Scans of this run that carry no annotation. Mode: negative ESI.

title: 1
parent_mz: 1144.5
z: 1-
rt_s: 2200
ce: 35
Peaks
(1030.2,2)
(1098.2,100)

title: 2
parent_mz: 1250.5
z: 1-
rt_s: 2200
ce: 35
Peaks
(868.3,9)
(869.4,3)
(898.3,9)
(899.4,3)
(1030.3,100)
(1031.3,36)

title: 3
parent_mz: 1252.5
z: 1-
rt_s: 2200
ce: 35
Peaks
(868.3,5)
(869.4,3)
(898.3,8)
(899.4,4)
(1030.3,100)
(1031.3,44)
(1032.3,11)

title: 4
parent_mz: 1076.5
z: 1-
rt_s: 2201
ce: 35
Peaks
(1030.2,100)

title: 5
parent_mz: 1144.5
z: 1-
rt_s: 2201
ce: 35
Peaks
(1030.4,3)
(1098.1,100)

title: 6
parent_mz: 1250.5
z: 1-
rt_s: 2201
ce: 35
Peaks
(868.3,10)
(869.4,3)
(898.3,9)
(899.3,4)
(1030.3,100)
(1031.3,38)
(1202.0,2)

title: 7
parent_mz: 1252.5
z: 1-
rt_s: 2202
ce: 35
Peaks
(868.3,7)
(869.3,3)
(898.3,7)
(899.3,4)
(1030.3,100)
(1031.3,40)
(1032.3,9)

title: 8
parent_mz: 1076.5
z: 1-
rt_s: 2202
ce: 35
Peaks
(1030.3,100)

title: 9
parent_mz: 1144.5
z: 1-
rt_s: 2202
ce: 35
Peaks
(1030.3,3)
(1098.2,100)

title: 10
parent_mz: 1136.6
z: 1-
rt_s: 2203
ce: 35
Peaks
(1088.3,7)
(1089.7,12)
(1090.3,100)

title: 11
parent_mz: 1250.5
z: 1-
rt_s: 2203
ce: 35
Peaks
(868.3,8)
(869.3,2)
(898.3,8)
(899.4,3)
(1030.3,100)
(1031.4,33)
(1211.3,3)

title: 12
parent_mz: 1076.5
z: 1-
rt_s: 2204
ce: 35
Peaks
(1030.2,100)

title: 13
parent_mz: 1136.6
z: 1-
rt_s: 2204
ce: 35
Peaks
(1088.2,3)
(1090.2,100)

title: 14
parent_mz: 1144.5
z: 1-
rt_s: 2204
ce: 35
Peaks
(1030.3,2)
(1052.3,2)
(1098.2,100)

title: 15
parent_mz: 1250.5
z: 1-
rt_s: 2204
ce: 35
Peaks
(868.3,8)
(869.4,4)
(898.3,10)
(899.3,4)
(1030.3,100)
(1031.4,39)
(1202.3,3)
(1203.1,2)
(1211.3,4)
(1212.3,3)
(1213.5,3)

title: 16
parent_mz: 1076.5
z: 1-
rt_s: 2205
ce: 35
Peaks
(1030.3,100)

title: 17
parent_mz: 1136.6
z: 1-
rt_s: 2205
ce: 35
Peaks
(1090.2,100)

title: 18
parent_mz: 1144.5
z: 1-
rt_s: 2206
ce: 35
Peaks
(1030.3,2)
(1098.1,100)

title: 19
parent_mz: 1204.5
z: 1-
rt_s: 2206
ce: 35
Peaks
(1156.2,2)
(1158.1,100)

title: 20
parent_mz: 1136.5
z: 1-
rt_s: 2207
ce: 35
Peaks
(1090.3,100)

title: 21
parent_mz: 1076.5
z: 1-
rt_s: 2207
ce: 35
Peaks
(1030.2,100)

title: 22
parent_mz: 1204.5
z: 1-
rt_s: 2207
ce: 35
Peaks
(1090.2,2)
(1158.1,100)

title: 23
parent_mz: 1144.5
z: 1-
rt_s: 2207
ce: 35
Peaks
(1030.3,3)
(1052.3,2)
(1098.2,100)

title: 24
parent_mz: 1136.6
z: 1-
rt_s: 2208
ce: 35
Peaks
(1090.3,100)

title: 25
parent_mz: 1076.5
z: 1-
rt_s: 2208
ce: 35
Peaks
(1030.3,100)

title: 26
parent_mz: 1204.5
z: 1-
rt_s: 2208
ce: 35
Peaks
(1090.3,3)
(1158.1,100)

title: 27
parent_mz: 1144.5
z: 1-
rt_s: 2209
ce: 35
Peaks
(1030.2,2)
(1052.3,3)
(1098.1,100)

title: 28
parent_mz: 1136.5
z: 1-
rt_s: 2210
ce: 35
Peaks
(1090.2,100)

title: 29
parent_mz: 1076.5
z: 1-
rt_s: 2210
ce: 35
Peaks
(1030.3,100)

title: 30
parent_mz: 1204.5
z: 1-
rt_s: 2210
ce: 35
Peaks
(1090.2,2)
(1158.1,100)

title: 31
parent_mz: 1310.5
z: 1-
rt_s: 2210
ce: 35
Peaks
(928.3,10)
(958.3,10)
(1090.2,100)
(1091.2,8)

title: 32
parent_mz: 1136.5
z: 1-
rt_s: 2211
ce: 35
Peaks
(1090.2,100)

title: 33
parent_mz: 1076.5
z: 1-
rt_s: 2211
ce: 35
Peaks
(1030.4,100)

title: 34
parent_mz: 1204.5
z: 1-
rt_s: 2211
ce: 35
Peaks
(1090.3,3)
(1158.1,100)

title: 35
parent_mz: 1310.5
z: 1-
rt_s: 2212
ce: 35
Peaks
(928.3,10)
(958.2,10)
(1090.3,100)
(1091.3,4)

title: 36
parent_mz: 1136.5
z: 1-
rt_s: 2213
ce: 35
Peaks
(1090.3,100)

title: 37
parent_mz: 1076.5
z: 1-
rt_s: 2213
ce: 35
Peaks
(1030.3,100)

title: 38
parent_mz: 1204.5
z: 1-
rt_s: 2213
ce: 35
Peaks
(1090.2,2)
(1158.1,100)

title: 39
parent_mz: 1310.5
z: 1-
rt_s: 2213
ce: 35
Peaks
(928.4,10)
(958.2,11)
(1090.2,100)
(1091.3,3)
(1262.1,2)

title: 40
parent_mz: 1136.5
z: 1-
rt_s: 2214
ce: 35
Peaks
(1090.3,100)

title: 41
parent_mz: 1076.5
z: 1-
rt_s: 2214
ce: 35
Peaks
(1030.3,100)

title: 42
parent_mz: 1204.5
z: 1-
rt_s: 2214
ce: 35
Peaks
(1090.3,3)
(1158.1,100)

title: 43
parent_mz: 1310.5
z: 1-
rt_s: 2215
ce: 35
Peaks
(928.2,11)
(958.3,9)
(1090.3,100)
(1091.2,8)

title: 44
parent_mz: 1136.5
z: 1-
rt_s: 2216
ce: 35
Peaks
(1090.3,100)

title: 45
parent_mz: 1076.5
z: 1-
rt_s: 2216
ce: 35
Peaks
(1030.3,100)

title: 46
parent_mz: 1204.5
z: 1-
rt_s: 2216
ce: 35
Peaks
(1090.3,3)
(1157.6,10)
(1158.2,100)

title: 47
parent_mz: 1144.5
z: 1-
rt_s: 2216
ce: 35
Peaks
(1030.2,2)
(1052.2,3)
(1098.1,100)

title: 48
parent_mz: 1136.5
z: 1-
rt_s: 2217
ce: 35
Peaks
(1090.2,100)

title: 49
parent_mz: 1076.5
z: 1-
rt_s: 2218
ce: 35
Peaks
(1030.3,100)

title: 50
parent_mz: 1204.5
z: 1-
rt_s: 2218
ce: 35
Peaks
(1090.2,2)
(1158.1,100)

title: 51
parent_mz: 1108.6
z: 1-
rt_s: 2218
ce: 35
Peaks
(1062.3,100)

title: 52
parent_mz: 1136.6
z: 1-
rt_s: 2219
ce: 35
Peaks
(1090.2,100)

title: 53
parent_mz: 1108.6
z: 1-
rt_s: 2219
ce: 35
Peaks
(1062.3,100)

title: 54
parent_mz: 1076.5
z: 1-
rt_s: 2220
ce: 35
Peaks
(1030.3,100)

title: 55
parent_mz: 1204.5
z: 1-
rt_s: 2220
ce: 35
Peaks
(1090.2,2)
(1112.4,2)
(1156.2,3)
(1157.5,10)
(1158.2,100)

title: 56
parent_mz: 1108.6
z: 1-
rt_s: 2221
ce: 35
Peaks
(1062.2,100)

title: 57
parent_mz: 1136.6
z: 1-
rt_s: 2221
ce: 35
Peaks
(1090.3,100)

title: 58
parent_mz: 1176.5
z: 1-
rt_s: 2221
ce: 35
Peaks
(1062.4,2)
(1130.1,100)

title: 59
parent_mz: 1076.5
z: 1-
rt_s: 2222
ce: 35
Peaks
(1030.2,100)

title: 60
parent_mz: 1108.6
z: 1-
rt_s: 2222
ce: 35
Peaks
(1062.3,100)
